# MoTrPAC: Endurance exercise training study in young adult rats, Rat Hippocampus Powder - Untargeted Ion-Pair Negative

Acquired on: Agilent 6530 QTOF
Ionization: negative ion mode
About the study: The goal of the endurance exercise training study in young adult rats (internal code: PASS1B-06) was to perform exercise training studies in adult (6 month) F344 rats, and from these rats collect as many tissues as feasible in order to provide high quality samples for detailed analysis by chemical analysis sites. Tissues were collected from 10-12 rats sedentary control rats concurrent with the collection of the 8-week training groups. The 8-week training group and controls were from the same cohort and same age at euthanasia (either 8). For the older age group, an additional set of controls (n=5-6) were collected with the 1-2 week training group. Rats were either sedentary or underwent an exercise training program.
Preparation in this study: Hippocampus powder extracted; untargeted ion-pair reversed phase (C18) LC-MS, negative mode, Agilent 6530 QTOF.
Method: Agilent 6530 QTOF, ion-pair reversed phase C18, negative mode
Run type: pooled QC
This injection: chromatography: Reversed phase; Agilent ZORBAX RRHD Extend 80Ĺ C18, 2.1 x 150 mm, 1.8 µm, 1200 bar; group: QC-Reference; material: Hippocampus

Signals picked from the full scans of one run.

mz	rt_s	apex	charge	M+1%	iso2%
864.578	992	7.6e2	-	-	-
1003.997	992	6.9e2	1	85	-
869.065	992	6.6e2	-	-	-
1038.019	993	2.0e3	-	-	-
937.883	993	1.0e3	1	81	-
910.995	993	8.9e2	-	-	-
1040.221	993	8.5e2	-	-	-
938.582	993	8.1e2	-	-	-
1077.142	993	7.0e2	-	-	-
580.116	993	7.0e2	-	-	-
884.604	994	9.5e2	-	-	-
685.487	994	8.5e2	-	-	-
995.970	994	8.1e2	-	-	-
758.576	994	6.9e2	-	-	-
1124.212	994	6.8e2	-	-	-
956.628	994	6.2e2	-	-	-
748.484	995	1.0e3	-	-	-
797.557	995	7.7e2	1	59	-
963.178	995	7.5e2	-	-	-
937.581	995	6.7e2	-	-	-
1089.981	995	6.1e2	-	-	-
737.529	996	1.5e3	-	-	-
571.371	996	1.1e3	-	-	-
825.597	996	9.9e2	-	-	-
963.539	996	9.3e2	-	-	-
1105.467	996	7.5e2	-	-	-
572.375	996	6.6e2	-	-	-
935.529	997	1.2e3	-	-	-
495.328	997	9.1e2	-	-	-
954.656	997	6.2e2	-	-	-
963.893	997	6.1e2	-	-	-
377.268	998	1.7e3	-	-	-
907.545	998	1.3e3	-	-	-
459.326	998	1.3e3	-	-	-
651.078	998	9.2e2	-	-	-
716.457	998	7.9e2	-	-	-
568.396	998	7.9e2	-	-	-
821.031	998	7.1e2	-	-	-
879.516	999	8.9e2	-	-	-
572.312	999	8.0e2	-	-	-
1135.457	999	6.4e2	-	-	-
962.542	1000	1.5e3	-	-	-
396.146	1000	9.5e2	-	-	-
340.209	1000	7.4e2	-	-	-
1005.476	1000	7.3e2	-	-	-
781.080	1000	6.4e2	-	-	-
936.514	1000	6.2e2	-	-	-
748.578	1001	7.9e2	-	-	-
1049.472	1001	6.9e2	-	-	-
112.987	1001	6.5e2	-	-	-
402.298	1001	6.2e2	-	-	-
878.560	1002	1.5e3	-	-	-
811.999	1002	7.1e2	-	-	-
852.545	1002	6.9e2	-	-	-
1190.445	1002	6.8e2	-	-	-
598.970	1002	6.5e2	-	-	-
576.378	1003	9.4e2	-	-	-
736.053	1003	7.7e2	-	-	-
496.305	1003	7.4e2	-	-	-
780.562	1003	6.8e2	-	-	-
544.280	1004	2.2e3	1	49	-
870.574	1004	1.6e3	-	-	-
886.598	1004	1.4e3	-	-	-
768.526	1004	1.4e3	-	-	-
1101.707	1004	8.0e2	-	-	-
561.358	1004	7.9e2	-	-	-
410.161	1004	7.5e2	-	-	-
593.020	1004	6.5e2	-	-	-
931.758	1004	6.5e2	-	-	-
415.324	1005	7.6e2	-	-	-
638.983	1005	7.5e2	-	-	-
758.574	1005	7.4e2	-	-	-
783.568	1005	6.7e2	-	-	-
1061.223	1006	2.1e3	-	-	-
729.594	1006	2.1e3	-	-	-
1146.200	1006	1.4e3	1	53	-
879.526	1006	1.1e3	-	-	-
718.338	1006	7.8e2	-	-	-
908.550	1006	6.1e2	-	-	-
665.094	1007	8.7e2	-	-	-
818.522	1007	7.7e2	-	-	-
636.010	1007	6.4e2	-	-	-
494.329	1008	1.5e3	-	-	-
333.280	1008	1.2e3	-	-	-
558.295	1008	8.7e2	-	-	-
738.535	1008	6.2e2	-	-	-
284.267	1009	9.1e2	-	-	-
953.895	1009	8.4e2	-	-	-
590.391	1009	7.5e2	-	-	-
337.235	1009	7.0e2	-	-	-
1132.493	1009	6.9e2	-	-	-
368.241	1010	2.2e3	-	-	-
447.272	1010	9.2e2	-	-	-
863.625	1010	8.3e2	-	-	-
255.232	1010	6.6e2	-	-	-
568.317	1011	7.4e2	-	-	-
803.632	1011	6.6e2	-	-	-
747.331	1012	1.3e3	-	-	-
862.633	1012	9.7e2	-	-	-
738.524	1012	6.7e2	-	-	-
